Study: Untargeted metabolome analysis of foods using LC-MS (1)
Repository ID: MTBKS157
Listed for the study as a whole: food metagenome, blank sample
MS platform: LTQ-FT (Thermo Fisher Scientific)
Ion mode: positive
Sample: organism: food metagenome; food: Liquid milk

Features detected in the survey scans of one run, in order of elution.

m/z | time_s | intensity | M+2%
542.142 | 1104 | 1.0e4 | -
283.263 | 1104 | 5.8e3 | -
396.035 | 1104 | 4.4e3 | -
442.040 | 1106 | 3.0e4 | -
613.821 | 1106 | 8.3e3 | -
1080.260 | 1106 | 8.1e3 | -
875.276 | 1106 | 7.2e3 | -
736.144 | 1106 | 4.4e3 | -
227.983 | 1106 | 4.3e3 | -
502.221 | 1106 | 3.4e3 | -
540.644 | 1106 | 3.3e3 | -
1055.328 | 1106 | 3.3e3 | -
711.703 | 1106 | 2.7e3 | -
570.213 | 1111 | 2.3e4 | -
883.256 | 1111 | 1.7e4 | -
494.011 | 1111 | 3.1e3 | -
542.647 | 1111 | 2.8e3 | -
739.155 | 1114 | 4.0e4 | -
370.083 | 1114 | 2.6e4 | -
836.122 | 1114 | 9.9e3 | -
901.219 | 1114 | 9.1e3 | -
776.136 | 1114 | 7.3e3 | -
774.128 | 1114 | 6.4e3 | -
605.110 | 1114 | 4.9e3 | -
736.156 | 1114 | 4.8e3 | -
443.047 | 1117 | 2.1e4 | -
172.169 | 1117 | 1.1e4 | -
219.538 | 1117 | 5.4e3 | -
711.193 | 1117 | 5.3e3 | -
930.177 | 1120 | 4.9e4 | -
542.055 | 1120 | 1.5e4 | -
587.069 | 1120 | 7.6e3 | -
687.045 | 1120 | 7.4e3 | -
843.098 | 1124 | 2.6e4 | -
962.244 | 1124 | 2.2e4 | -
562.950 | 1124 | 2.0e4 | -
562.069 | 1124 | 1.7e4 | -
1120.617 | 1124 | 1.7e4 | -
967.410 | 1124 | 1.6e4 | -
563.833 | 1124 | 1.5e4 | -
677.017 | 1124 | 1.3e4 | -
610.564 | 1124 | 1.3e4 | -
516.971 | 1124 | 1.2e4 | -
1127.643 | 1124 | 1.1e4 | -
204.086 | 1124 | 6.5e3 | -
307.106 | 1124 | 5.5e3 | -
780.087 | 1128 | 3.2e4 | -
560.319 | 1128 | 1.4e4 | -
614.737 | 1128 | 1.4e4 | -
748.640 | 1128 | 1.0e4 | -
671.959 | 1128 | 9.1e3 | -
681.218 | 1131 | 2.3e4 | -
300.083 | 1131 | 1.9e4 | -
750.203 | 1131 | 1.5e4 | -
557.128 | 1131 | 9.4e3 | -
287.980 | 1131 | 8.7e3 | -
920.703 | 1131 | 5.8e3 | -
929.183 | 1131 | 4.2e3 | -
751.133 | 1134 | 5.0e4 | -
324.128 | 1134 | 2.9e4 | -
329.006 | 1134 | 1.3e4 | -
579.112 | 1134 | 1.0e4 | -
573.103 | 1134 | 5.9e3 | -
846.063 | 1134 | 4.4e3 | -
559.108 | 1138 | 1.3e4 | -
932.183 | 1138 | 1.2e4 | -
522.379 | 1138 | 1.1e4 | -
325.210 | 1138 | 8.0e3 | -
644.178 | 1140 | 5.0e3 | -
1054.330 | 1143 | 3.1e3 | -
708.223 | 1146 | 4.5e4 | -
901.222 | 1146 | 1.2e4 | -
704.712 | 1146 | 7.0e3 | -
546.202 | 1148 | 7.5e3 | -
541.642 | 1148 | 6.2e3 | -
669.233 | 1148 | 4.7e3 | -
442.103 | 1148 | 3.3e3 | -
615.790 | 1148 | 3.0e3 | -
712.699 | 1150 | 1.1e4 | -
490.175 | 1150 | 9.9e3 | -
637.157 | 1150 | 4.2e3 | -
875.777 | 1150 | 3.8e3 | -
505.176 | 1153 | 5.2e3 | -
729.204 | 1157 | 7.2e3 | -
688.245 | 1157 | 6.9e3 | -
523.175 | 1157 | 3.8e3 | -
367.081 | 1157 | 3.8e3 | -
884.253 | 1157 | 3.7e3 | -
219.538 | 1157 | 3.1e3 | -
713.200 | 1160 | 7.4e3 | -
413.086 | 1160 | 3.5e3 | -
163.060 | 1160 | 2.6e3 | -
740.156 | 1165 | 5.5e3 | -
784.223 | 1165 | 4.7e3 | -
603.154 | 1165 | 3.6e3 | -
884.267 | 1165 | 3.2e3 | -
709.190 | 1168 | 2.0e4 | -
533.154 | 1168 | 5.5e3 | -
433.017 | 1168 | 3.6e3 | -
370.082 | 1170 | 1.4e4 | -
626.216 | 1170 | 6.1e3 | -
739.155 | 1172 | 1.6e4 | -
541.140 | 1172 | 1.4e4 | -
284.099 | 1172 | 8.9e3 | -
287.221 | 1172 | 8.0e3 | -
843.091 | 1172 | 6.7e3 | -
611.206 | 1172 | 5.7e3 | -
385.092 | 1172 | 5.6e3 | -
1051.308 | 1172 | 3.6e3 | -
518.835 | 1172 | 3.1e3 | -
240.051 | 1174 | 7.3e3 | -
875.264 | 1174 | 5.9e3 | -
883.756 | 1174 | 5.8e3 | -
807.176 | 1174 | 5.0e3 | -
1054.798 | 1174 | 2.6e3 | -
283.263 | 1177 | 5.4e3 | -
713.701 | 1177 | 2.9e3 | -
775.133 | 1180 | 1.8e4 | -
838.129 | 1180 | 3.6e3 | -
883.255 | 1183 | 8.2e3 | -
276.144 | 1183 | 4.4e3 | -
964.820 | 1188 | 6.0e3 | -
816.331 | 1190 | 1.0e4 | -
522.378 | 1190 | 8.4e3 | -
515.068 | 1190 | 7.8e3 | -
846.060 | 1190 | 3.5e3 | -
613.798 | 1193 | 8.7e3 | -
514.060 | 1193 | 5.3e3 | -
962.241 | 1193 | 4.8e3 | -
959.674 | 1193 | 4.8e3 | -
673.217 | 1193 | 4.0e3 | -
776.137 | 1195 | 7.0e3 | -
518.152 | 1195 | 5.8e3 | -
517.714 | 1195 | 4.6e3 | -
571.196 | 1198 | 1.3e4 | -
839.153 | 1198 | 4.6e3 | -
1122.345 | 1198 | 3.9e3 | -
436.343 | 1198 | 2.9e3 | -
533.654 | 1198 | 2.7e3 | -
519.211 | 1200 | 4.7e3 | -
1051.318 | 1200 | 3.4e3 | -
500.081 | 1205 | 5.8e3 | -
374.165 | 1205 | 5.2e3 | -
506.188 | 1205 | 3.8e3 | -
780.161 | 1205 | 3.1e3 | -
777.132 | 1207 | 7.7e3 | -
501.088 | 1207 | 5.6e3 | -
807.172 | 1207 | 5.3e3 | -
471.129 | 1207 | 5.1e3 | -
677.020 | 1207 | 4.4e3 | -
644.180 | 1207 | 3.9e3 | -
563.211 | 1207 | 3.3e3 | -
388.181 | 1212 | 5.6e3 | -
774.125 | 1212 | 4.6e3 | -
516.970 | 1212 | 3.6e3 | -
564.210 | 1215 | 3.2e3 | -
559.107 | 1218 | 2.8e3 | -
610.563 | 1223 | 3.5e3 | -
443.047 | 1226 | 8.2e3 | -
875.273 | 1228 | 4.7e3 | -
726.198 | 1228 | 3.7e3 | -
1124.111 | 1230 | 4.2e3 | -
1009.321 | 1233 | 3.3e3 | -
232.065 | 1235 | 3.2e3 | -
838.133 | 1238 | 3.5e3 | -
748.638 | 1238 | 3.5e3 | -
614.740 | 1240 | 4.9e3 | -
838.146 | 1244 | 4.2e3 | -
673.214 | 1244 | 2.8e3 | -
836.123 | 1246 | 5.1e3 | -
300.093 | 1249 | 2.9e3 | -
481.131 | 1249 | 2.7e3 | -
442.040 | 1252 | 2.6e4 | -
437.061 | 1252 | 1.4e4 | -
199.988 | 1252 | 1.0e4 | -
227.983 | 1252 | 7.8e3 | -
962.238 | 1252 | 4.9e3 | -
519.210 | 1252 | 4.3e3 | -
930.181 | 1252 | 3.8e3 | -
778.142 | 1252 | 2.6e3 | -
779.120 | 1252 | 2.6e3 | -
967.424 | 1256 | 4.4e3 | -
440.223 | 1259 | 2.8e3 | -
262.164 | 1262 | 1.2e4 | -
509.170 | 1262 | 3.0e3 | -
847.068 | 1262 | 2.9e3 | -
837.130 | 1266 | 1.2e4 | -
747.088 | 1266 | 3.9e3 | -
613.804 | 1272 | 6.1e3 | -
560.318 | 1275 | 3.3e3 | -
838.127 | 1278 | 3.1e3 | -
562.070 | 1282 | 3.7e3 | -
516.971 | 1282 | 3.1e3 | -
673.221 | 1282 | 3.0e3 | -
748.638 | 1284 | 3.6e3 | -
1127.620 | 1284 | 2.8e3 | -
307.122 | 1287 | 1.2e4 | -
599.229 | 1287 | 7.3e3 | -
257.113 | 1287 | 6.4e3 | -
304.248 | 1287 | 4.4e3 | -
610.560 | 1291 | 3.2e3 | -
561.193 | 1299 | 4.0e3 | -
747.081 | 1301 | 3.8e3 | -
959.664 | 1301 | 3.5e3 | -
1121.979 | 1305 | 2.7e3 | -
563.207 | 1308 | 9.6e3 | -
964.820 | 1308 | 5.3e3 | -
614.740 | 1308 | 4.9e3 | -
962.243 | 1311 | 4.4e3 | -
563.832 | 1311 | 2.8e3 | -
612.643 | 1313 | 4.6e3 | -
221.091 | 1316 | 5.2e3 | -
562.950 | 1316 | 5.2e3 | -
517.716 | 1316 | 4.6e3 | -
615.794 | 1318 | 2.6e3 | -
329.005 | 1321 | 2.7e3 | -
675.747 | 1323 | 3.6e3 | -
677.019 | 1325 | 3.6e3 | -
562.070 | 1327 | 3.7e3 | -
516.972 | 1333 | 2.9e3 | -
631.303 | 1345 | 7.2e3 | -
1124.108 | 1353 | 2.9e3 | -
446.564 | 1365 | 2.5e4 | -
199.988 | 1365 | 8.4e3 | -
227.982 | 1365 | 7.3e3 | -
274.006 | 1365 | 5.5e3 | -
232.980 | 1365 | 3.2e3 | -
613.797 | 1371 | 5.6e3 | -
442.040 | 1374 | 6.0e3 | -
738.148 | 1374 | 3.8e3 | -
747.087 | 1374 | 3.4e3 | -
184.060 | 1391 | 4.6e3 | -
581.276 | 1400 | 2.7e3 | -
1120.601 | 1404 | 3.8e3 | -
704.259 | 1408 | 4.9e3 | -
745.287 | 1408 | 4.7e3 | -
967.408 | 1408 | 3.1e3 | -
1122.005 | 1413 | 2.9e3 | -
562.950 | 1420 | 3.7e3 | -
526.771 | 1423 | 2.3e4 | -
524.183 | 1423 | 1.5e4 | -
613.817 | 1423 | 6.4e3 | -
182.067 | 1423 | 3.3e3 | -
560.319 | 1423 | 3.2e3 | -
298.114 | 1426 | 3.2e4 | -
516.970 | 1431 | 2.8e3 | -
750.205 | 1434 | 3.1e3 | -
561.192 | 1434 | 2.9e3 | -
338.168 | 1437 | 4.1e4 | -
675.329 | 1437 | 2.0e4 | -
1124.103 | 1441 | 2.7e3 | -
384.114 | 1444 | 4.3e3 | -
708.227 | 1444 | 3.1e3 | -
326.145 | 1447 | 7.8e3 | -
416.194 | 1447 | 4.5e3 | -
562.070 | 1453 | 3.5e3 | -
747.087 | 1459 | 3.4e3 | -
1122.006 | 1466 | 2.9e3 | -
704.258 | 1469 | 4.6e3 | -
562.951 | 1469 | 3.6e3 | -
745.287 | 1471 | 5.0e3 | -
400.878 | 1473 | 8.9e3 | -
283.104 | 1477 | 3.7e3 | -
1120.610 | 1480 | 3.0e3 | -
591.292 | 1486 | 1.6e4 | -
962.244 | 1486 | 3.5e3 | -
343.868 | 1486 | 3.1e3 | -
301.077 | 1489 | 1.7e4 | -
199.987 | 1489 | 1.0e4 | -
274.006 | 1489 | 7.0e3 | -
342.103 | 1489 | 6.8e3 | -
643.191 | 1489 | 6.3e3 | -
711.639 | 1489 | 3.6e3 | -
1124.101 | 1489 | 3.2e3 | -
232.979 | 1489 | 3.0e3 | -
1127.636 | 1489 | 2.7e3 | -
519.210 | 1493 | 3.3e3 | -
282.119 | 1498 | 1.7e4 | -
959.679 | 1500 | 3.7e3 | -
314.109 | 1502 | 5.0e3 | -
517.260 | 1508 | 1.7e4 | -
367.149 | 1508 | 3.6e3 | -
1121.990 | 1508 | 2.6e3 | -
685.238 | 1511 | 3.8e3 | -
436.341 | 1514 | 4.6e3 | -
422.326 | 1525 | 2.6e3 | -
495.246 | 1530 | 3.9e3 | -
843.096 | 1533 | 4.5e3 | -
748.633 | 1535 | 2.6e3 | -
517.715 | 1547 | 3.0e3 | -
1124.111 | 1547 | 2.6e3 | -
359.104 | 1555 | 6.4e3 | -
1221.994 | 1558 | 3.3e3 | -
1121.990 | 1561 | 2.6e3 | -
243.097 | 1566 | 4.2e3 | -
199.988 | 1569 | 1.6e4 | -
227.982 | 1569 | 1.6e4 | -
274.006 | 1569 | 8.1e3 | -
442.039 | 1569 | 7.5e3 | -
612.643 | 1569 | 3.8e3 | -
232.980 | 1569 | 3.6e3 | -
314.109 | 1572 | 2.2e4 | -
561.193 | 1572 | 3.6e3 | -
967.412 | 1572 | 3.2e3 | -
286.103 | 1579 | 4.4e3 | -
747.082 | 1579 | 3.3e3 | -
614.738 | 1587 | 4.4e3 | -
962.235 | 1587 | 3.8e3 | -
1122.354 | 1587 | 2.8e3 | -
750.201 | 1590 | 4.3e3 | -
562.070 | 1590 | 3.8e3 | -
747.089 | 1590 | 3.0e3 | -
556.362 | 1590 | 2.6e3 | -
166.086 | 1593 | 7.1e3 | -
508.201 | 1593 | 6.2e3 | -
546.239 | 1593 | 4.7e3 | -
1120.604 | 1598 | 3.3e3 | -
328.151 | 1604 | 3.4e3 | -
519.210 | 1607 | 3.7e3 | -
561.196 | 1608 | 3.8e3 | -
517.715 | 1608 | 3.7e3 | -
516.971 | 1608 | 3.0e3 | -
461.210 | 1611 | 3.4e3 | -
747.082 | 1611 | 3.1e3 | -
220.118 | 1614 | 2.9e4 | -
258.073 | 1614 | 3.4e3 | -
265.175 | 1614 | 3.2e3 | -
224.011 | 1620 | 2.7e3 | -
359.103 | 1629 | 1.0e4 | -
458.242 | 1635 | 7.2e3 | -
232.154 | 1644 | 2.5e4 | -
642.285 | 1650 | 4.1e3 | -
237.087 | 1653 | 3.2e3 | -
686.305 | 1655 | 3.2e3 | -
274.006 | 1658 | 4.5e3 | -
227.982 | 1661 | 9.3e3 | -
747.083 | 1661 | 3.2e3 | -
199.988 | 1663 | 1.1e4 | -
454.191 | 1670 | 7.8e3 | -
750.203 | 1674 | 5.9e3 | -
560.318 | 1678 | 3.4e3 | -
843.092 | 1681 | 7.2e3 | -
328.151 | 1681 | 5.4e3 | -
967.425 | 1681 | 5.1e3 | -
446.213 | 1681 | 4.5e3 | -
333.177 | 1681 | 3.7e3 | -
529.122 | 1681 | 3.4e3 | -
439.226 | 1681 | 3.2e3 | -
493.147 | 1684 | 3.2e4 | 15
258.073 | 1684 | 1.8e4 | -
242.099 | 1684 | 1.1e4 | -
492.139 | 1684 | 1.0e4 | -
682.296 | 1684 | 8.5e3 | -
463.189 | 1684 | 8.2e3 | -
765.166 | 1684 | 6.7e3 | -
591.122 | 1684 | 6.2e3 | -
711.251 | 1684 | 5.3e3 | -
677.020 | 1684 | 4.3e3 | -
563.831 | 1684 | 3.5e3 | -
562.232 | 1684 | 3.4e3 | -
736.214 | 1684 | 3.4e3 | -
613.692 | 1684 | 2.8e3 | -
712.256 | 1686 | 4.5e4 | 31
477.183 | 1686 | 2.9e4 | -
696.284 | 1686 | 1.7e4 | -
265.175 | 1686 | 8.1e3 | -
501.251 | 1686 | 6.7e3 | -
766.173 | 1686 | 6.3e3 | -
517.715 | 1686 | 5.4e3 | -
562.950 | 1686 | 5.2e3 | -
962.235 | 1686 | 5.0e3 | -
315.063 | 1686 | 4.9e3 | -
748.636 | 1686 | 4.7e3 | -
519.210 | 1686 | 4.5e3 | -
616.149 | 1686 | 4.5e3 | -
959.672 | 1686 | 4.1e3 | -
251.160 | 1686 | 3.3e3 | -
615.793 | 1688 | 2.7e3 | -
614.738 | 1690 | 6.0e3 | -
610.563 | 1690 | 3.6e3 | -
384.114 | 1693 | 2.3e4 | -
516.970 | 1693 | 3.7e3 | -
561.773 | 1703 | 5.9e3 | -
417.871 | 1703 | 2.9e3 | -
522.763 | 1705 | 1.1e4 | -
232.980 | 1711 | 3.9e3 | -
967.412 | 1716 | 3.1e3 | -
517.715 | 1722 | 3.7e3 | -
199.987 | 1726 | 1.9e4 | -
227.982 | 1726 | 1.7e4 | -
274.006 | 1726 | 7.7e3 | -
328.124 | 1730 | 4.9e3 | -
498.537 | 1736 | 3.8e3 | -
498.788 | 1736 | 3.8e3 | -
1127.636 | 1736 | 3.1e3 | -
785.380 | 1738 | 3.1e3 | -
255.133 | 1738 | 3.1e3 | -
552.295 | 1740 | 4.4e3 | -
368.532 | 1742 | 4.0e3 | -
429.197 | 1752 | 2.9e3 | -
